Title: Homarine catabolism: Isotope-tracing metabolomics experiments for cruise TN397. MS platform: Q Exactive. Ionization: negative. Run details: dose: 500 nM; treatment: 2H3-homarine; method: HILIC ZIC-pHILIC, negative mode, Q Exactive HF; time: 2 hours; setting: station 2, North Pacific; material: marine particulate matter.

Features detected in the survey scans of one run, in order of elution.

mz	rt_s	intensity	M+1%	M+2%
76.9868	801	3.1e5	-	-
85.0396	801	4.8e4	-	-
61.0011	802	3.5e5	-	-
166.0537	802	2.2e5	-	-
113.0234	802	6.9e4	-	-
71.0127	803	8.1e4	-	-
169.0513	803	5.6e4	-	-
91.0210	804	2.3e5	-	-
61.0358	804	8.8e4	-	-
82.0049	804	4.5e4	-	-
96.0556	805	2.0e5	-	-
131.0435	805	5.6e4	-	-
147.0556	805	4.8e4	-	-
61.0430	805	4.7e4	-	-
322.0450	806	8.7e4	-	-
122.0349	807	3.4e5	-	-
90.0087	807	3.3e5	-	-
121.0397	807	1.7e5	-	-
115.0503	807	6.0e4	-	-
94.9560	807	5.3e4	-	-
200.0575	807	5.2e4	-	-
243.1002	807	5.0e4	-	-
176.0459	807	4.6e4	-	-
131.0354	808	3.8e5	-	-
87.0440	808	2.9e5	-	-
89.0134	808	1.8e5	-	-
213.0891	808	5.9e4	-	-
93.0276	808	4.5e4	-	-
103.0026	809	3.8e5	-	-
112.0142	810	5.3e4	-	-
171.1384	811	4.8e4	-	-
61.0174	812	4.6e5	-	-
214.0800	812	5.9e4	-	-
115.0027	813	1.9e5	-	-
81.0447	816	5.0e5	-	-
178.0617	816	5.4e4	-	-
132.0194	816	4.5e4	-	-
162.0303	818	4.3e4	-	-
61.0106	823	5.5e4	-	-
191.9752	824	7.1e4	-	-
162.0779	824	4.6e4	-	-
116.9275	828	1.5e5	-	-
112.0142	828	1.4e5	-	-
289.0335	829	4.1e5	10	-
112.9982	829	2.0e5	-	-
210.0593	829	1.5e5	-	-
93.0196	829	1.4e5	-	-
128.0092	829	7.1e4	-	-
157.0072	829	5.8e4	-	-
93.0447	829	4.8e4	-	-
111.0302	829	4.5e4	-	-
141.0006	830	7.9e4	-	-
120.0305	830	5.1e4	-	-
93.0003	830	4.4e4	-	-
158.0075	831	3.5e5	-	-
108.0557	831	1.3e5	-	-
135.0554	831	9.7e4	-	-
96.0192	831	6.7e4	-	-
162.0778	831	6.1e4	-	-
191.0570	831	5.2e4	-	-
68.0242	832	9.7e4	-	-
211.9120	832	6.3e4	-	-
76.9868	833	3.4e5	-	-
93.0335	833	2.7e5	-	-
129.0911	833	9.6e4	-	-
152.0458	833	8.9e4	-	-
164.0459	833	7.4e4	-	-
105.0448	834	4.4e5	-	-
134.0350	834	3.9e5	-	-
122.0349	834	3.8e5	-	-
163.0618	834	3.8e5	8	-
118.0401	834	3.1e5	-	-
157.0512	834	2.6e5	-	-
179.0556	834	2.6e5	-	-
171.0670	834	2.5e5	-	-
93.0083	834	2.3e5	-	-
121.0397	834	2.0e5	-	-
108.0193	834	1.9e5	-	-
186.0780	834	1.7e5	-	-
149.0460	834	1.6e5	-	-
144.0558	834	1.3e5	-	-
160.0622	834	8.2e4	-	-
210.0783	834	7.0e4	-	-
126.0300	834	6.6e4	-	-
228.0889	834	6.3e4	-	-
150.0301	834	6.2e4	-	-
107.0369	834	5.5e4	-	-
158.0717	834	4.5e4	-	-
61.0430	834	4.4e4	-	-
225.0892	834	4.4e4	-	-
241.0120	834	9.2e4	-	-
142.0401	835	4.8e4	-	-
90.0087	837	2.8e5	-	-
61.0271	837	8.3e4	-	-
191.0933	837	5.4e4	-	-
155.0355	837	5.0e4	-	-
135.9700	837	4.4e4	-	-
176.0824	838	4.6e4	-	-
88.0029	839	1.1e5	-	-
173.0826	841	1.0e5	-	-
98.0348	841	9.9e4	-	-
82.9598	841	6.5e4	-	-
147.0302	841	6.5e4	-	-
132.0194	841	6.3e4	-	-
174.0780	841	4.9e4	-	-
103.0390	841	4.8e4	-	-
192.9720	843	7.4e4	-	-
117.0199	843	4.4e4	-	-
82.0399	844	4.8e5	-	-
116.0342	844	6.0e4	-	-
151.0505	844	5.9e4	-	-
213.0894	844	5.4e4	-	-
115.0503	844	4.4e4	-	-
61.9981	845	1.2e5	-	-
131.0355	846	4.2e5	-	-
111.0553	846	2.9e5	-	-
184.0624	846	1.1e5	-	-
61.0270	846	7.0e4	-	-
137.0460	846	6.7e4	-	-
94.0035	846	5.9e4	-	-
156.0560	846	5.8e4	-	-
200.0939	846	5.5e4	-	-
115.0139	846	5.5e4	-	-
256.9467	846	5.1e4	-	-
225.0892	846	4.9e4	-	-
122.0714	846	4.8e4	-	-
211.9121	846	4.7e4	-	-
61.0174	846	3.4e5	-	-
146.0544	846	5.1e4	-	-
228.0699	846	4.4e4	-	-
76.9902	847	3.2e5	-	-
157.1227	847	1.4e5	-	-
75.9934	849	2.9e5	-	-
61.0016	850	2.5e5	-	-
205.0352	850	4.4e4	-	-
61.0176	852	3.2e5	-	-
206.9522	852	9.0e4	-	-
61.0090	852	5.2e4	-	-
134.9810	853	1.4e5	-	-
200.9861	853	1.0e5	-	-
172.9763	853	8.7e4	-	-
94.9560	854	4.8e4	-	-
362.0512	854	4.5e4	-	-
168.9806	856	1.1e5	-	-
214.0780	859	4.4e4	-	-
223.0459	860	1.1e5	-	-
154.9466	860	4.6e4	-	-
156.9423	860	4.5e4	-	-
196.0626	860	4.4e4	-	-
133.9842	861	1.4e5	-	-
213.0884	861	4.8e4	-	-
137.0460	862	4.7e4	-	-
107.0433	863	2.2e5	-	-
76.9868	863	1.5e5	-	-
162.0778	863	5.8e4	-	-
148.9611	864	2.0e5	-	-
132.9834	865	4.8e5	-	-
140.9647	865	1.1e5	-	-
190.9744	866	1.7e5	-	-
214.0812	866	6.2e4	-	-
82.0287	869	2.5e5	-	-
152.9168	872	4.1e5	-	-
115.0754	872	3.5e5	-	-
87.0440	872	3.4e5	-	-
138.9368	872	2.5e5	-	-
93.0335	873	2.5e5	-	-
226.0542	874	3.6e5	-	-
100.9591	875	3.6e5	-	-
137.9399	877	4.3e5	-	-
620.8501	878	5.7e5	-	-
407.8886	879	5.5e5	-	-
294.8909	880	5.8e5	-	-
61.1150	881	4.1e5	-	-
96.9841	882	5.7e5	-	-
95.9511	882	4.9e5	-	-
88.0029	884	4.2e5	-	-
314.8760	886	3.8e5	-	-
137.9399	887	4.2e5	-	-
115.0754	891	3.7e5	-	-
61.0044	896	2.2e5	-	-
154.9648	897	2.2e5	-	-
87.0440	898	3.2e5	-	-
118.9410	899	4.8e5	-	-
107.0240	899	3.1e5	-	-
138.0664	899	2.7e5	-	-
91.0210	899	2.4e5	-	-
97.0102	902	2.0e5	-	-
76.9869	903	3.1e5	-	-
102.0550	904	6.5e4	-	-
61.0050	906	1.3e5	-	-
191.0192	907	1.9e5	-	-
184.9757	907	1.8e5	-	-
61.0175	908	3.8e5	-	-
82.0287	909	4.6e5	-	-
116.9275	909	1.3e5	-	-
119.0241	909	1.1e5	-	-
94.0399	910	5.4e4	-	-
118.0037	910	4.4e4	-	-
215.0096	911	4.7e4	-	-
81.0447	912	4.3e5	-	-
